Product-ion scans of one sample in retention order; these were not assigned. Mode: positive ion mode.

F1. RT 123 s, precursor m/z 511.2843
m/z (Th): 70.0319; 86.0656; 110.0439; 127.0612; 128.0644; 129.0765; 136.0518; 155.0590; 156.0617; 183.1293; 187.0881; 188.0910; 211.1265; 212.0856; 222.1434; 226.1023; 227.0869; 227.1224; 240.1550; 244.1139; 245.1167; 250.1405; 268.1523; 297.1809; 325.1768; 326.1800; 454.2603; 511.2842
Int.: 141; 57; 31; 705; 51; 64; 26; 999; 109; 109; 491; 57; 26; 55; 28; 48; 34; 58; 69; 380; 54; 118; 71; 38; 106; 28; 27; 90

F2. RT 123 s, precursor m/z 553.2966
m/z (Th): 70.0318; 86.0656; 127.0609; 129.0766; 136.0510; 155.0588; 156.0600; 169.1122; 171.0554; 183.1287; 197.1096; 201.1045; 227.1222; 229.1385; 230.1414; 250.1040; 268.1158; 286.1636; 301.0957; 325.1401; 328.2128; 329.1393; 329.2156; 343.1077; 399.2167; 400.2209; 496.2725; 553.2975
Int.: 208; 72; 904; 117; 585; 804; 104; 215; 152; 124; 198; 99; 129; 999; 139; 80; 171; 87; 73; 143; 591; 176; 93; 187; 241; 75; 175; 304

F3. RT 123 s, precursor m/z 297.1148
m/z (Th): 60.9770; 70.0315; 84.0144; 84.0502; 86.0651; 91.0239; 95.0297; 103.0257; 104.0248; 110.0433; 112.0605; 120.0541; 121.0582; 129.0770; 130.0399; 130.0605; 136.0524; 141.0782; 156.0532; 158.0729; 166.0645; 175.0658; 175.0974; 186.0728; 203.0984; 206.0830; 232.0798; 249.1105
Int.: 52; 76; 38; 131; 89; 88; 30; 80; 302; 180; 39; 999; 71; 93; 91; 32; 57; 34; 39; 47; 200; 69; 38; 69; 46; 38; 60; 65

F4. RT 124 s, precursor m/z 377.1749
m/z (Th): 70.0319; 72.0478; 84.0491; 86.0658; 104.0247; 110.0434; 112.0596; 120.0542; 121.0579; 127.0608; 128.0632; 129.0769; 136.0510; 143.0941; 155.0588; 156.0560; 159.0693; 159.0900; 166.0644; 171.0553; 173.0704; 175.0977; 177.0809; 215.1227; 217.1168; 223.0914; 227.1230; 320.1497
Int.: 397; 48; 166; 200; 82; 278; 61; 678; 67; 999; 100; 314; 106; 143; 552; 115; 73; 64; 123; 65; 140; 70; 104; 48; 140; 94; 125; 62

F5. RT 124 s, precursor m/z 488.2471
m/z (Th): 70.0318; 84.0501; 86.0294; 86.0654; 110.0437; 116.0437; 120.0544; 127.0612; 129.0769; 143.0580; 147.0530; 147.0895; 155.0588; 169.1126; 171.0556; 183.1293; 197.1100; 217.1161; 226.1032; 227.1227; 244.1139; 245.1141; 263.1252; 272.1482; 314.1955; 336.1446; 341.1723; 342.1746
Int.: 507; 144; 105; 221; 218; 433; 987; 909; 500; 101; 291; 100; 797; 451; 182; 104; 281; 416; 107; 264; 999; 348; 581; 113; 128; 160; 583; 171

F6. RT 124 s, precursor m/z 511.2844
m/z (Th): 70.0315; 86.0655; 110.0435; 127.0610; 128.0639; 129.0768; 155.0589; 156.0619; 183.1292; 187.0881; 188.0911; 211.1261; 212.0854; 222.1438; 226.1019; 227.0866; 227.1232; 240.1552; 244.1140; 245.1168; 250.1404; 251.1429; 268.1519; 297.1797; 325.1771; 326.1794; 454.2605; 511.2841
Int.: 135; 51; 22; 713; 59; 40; 999; 106; 112; 517; 65; 22; 53; 32; 47; 32; 32; 70; 365; 55; 138; 25; 77; 41; 115; 30; 26; 91

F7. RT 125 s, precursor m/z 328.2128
m/z (Th): 70.0317; 71.0347; 72.0479; 84.0494; 86.0657; 91.0240; 98.0309; 100.0468; 110.0437; 112.0580; 118.0389; 119.0227; 120.0543; 129.0768; 132.0773; 136.0511; 137.0544; 146.0380; 169.1123; 170.1154; 183.1292; 185.1449; 197.1094; 215.1219; 227.1220; 229.1381; 230.1414; 231.1537
Int.: 639; 32; 114; 66; 157; 150; 26; 30; 70; 20; 23; 137; 122; 73; 55; 698; 63; 30; 482; 34; 146; 30; 61; 74; 21; 999; 102; 51

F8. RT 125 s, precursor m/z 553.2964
m/z (Th): 70.0316; 86.0654; 110.0437; 127.0610; 129.0771; 136.0511; 155.0590; 156.0586; 169.1125; 171.0554; 183.1292; 197.1100; 201.1048; 227.1225; 229.1385; 230.1412; 247.0956; 250.1036; 268.1154; 301.0960; 325.1400; 328.2128; 329.1397; 329.2155; 343.1079; 399.2161; 496.2732; 553.2985
Int.: 265; 92; 84; 849; 155; 470; 800; 104; 305; 147; 125; 249; 115; 123; 999; 140; 84; 79; 156; 80; 130; 603; 140; 109; 186; 228; 156; 353

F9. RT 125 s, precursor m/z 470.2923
m/z (Th): 70.0317; 86.0656; 110.0429; 127.0609; 129.0771; 130.0244; 147.0527; 147.0894; 155.0589; 158.0700; 159.0697; 169.1119; 171.0550; 175.0982; 183.1292; 184.1326; 197.1096; 211.1265; 212.1296; 227.1227; 244.1504; 245.1702; 260.1463; 270.1101; 357.2038; 358.2080; 468.2772; 470.2922
Int.: 216; 213; 66; 144; 128; 196; 520; 85; 148; 60; 56; 48; 56; 100; 999; 148; 89; 583; 98; 164; 132; 49; 246; 102; 353; 84; 55; 148

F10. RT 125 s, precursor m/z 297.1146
m/z (Th): 60.9787; 70.0320; 84.0134; 84.0493; 86.0657; 91.0241; 103.0262; 104.0247; 110.0434; 112.0593; 120.0543; 121.0578; 129.0767; 130.0392; 130.0606; 132.0558; 136.0505; 141.0800; 156.0545; 158.0735; 166.0641; 175.0672; 175.0978; 186.0714; 203.1001; 206.0815; 232.0811; 249.1079
Int.: 46; 105; 48; 289; 129; 84; 65; 331; 240; 54; 999; 104; 210; 74; 51; 49; 86; 42; 58; 63; 180; 66; 79; 59; 64; 40; 46; 74

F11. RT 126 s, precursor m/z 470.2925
m/z (Th): 70.0317; 84.0495; 86.0657; 110.0434; 120.0541; 127.0607; 129.0768; 130.0246; 147.0530; 147.0891; 148.0560; 155.0589; 158.0700; 171.0550; 175.0982; 183.1291; 184.1321; 197.1096; 211.1264; 212.1293; 227.1230; 244.1497; 260.1466; 270.1095; 357.2045; 358.2074; 468.2759; 470.2924
Int.: 187; 47; 166; 59; 49; 114; 114; 192; 517; 76; 49; 107; 43; 55; 55; 999; 150; 53; 563; 97; 65; 101; 246; 65; 347; 89; 43; 145

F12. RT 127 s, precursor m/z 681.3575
m/z (Th): 70.0318; 127.0614; 129.0766; 155.0588; 171.0551; 189.0676; 215.1218; 226.1025; 227.1222; 244.1143; 268.1155; 286.1264; 301.1399; 302.1580; 339.1569; 414.1919; 415.1957; 438.2285; 511.2482; 512.2505; 513.2542; 565.2718; 568.2710; 569.2755; 661.3330; 678.3583; 679.3605; 681.3578
Int.: 76; 110; 82; 176; 79; 77; 60; 57; 206; 227; 140; 121; 73; 69; 59; 325; 75; 63; 999; 302; 50; 65; 151; 59; 53; 458; 198; 332

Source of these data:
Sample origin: Paenibacillus
Mass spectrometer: impact HD
Material: bacterial culture extract
Time: 48 h
Medium: Nutrient Broth
Project: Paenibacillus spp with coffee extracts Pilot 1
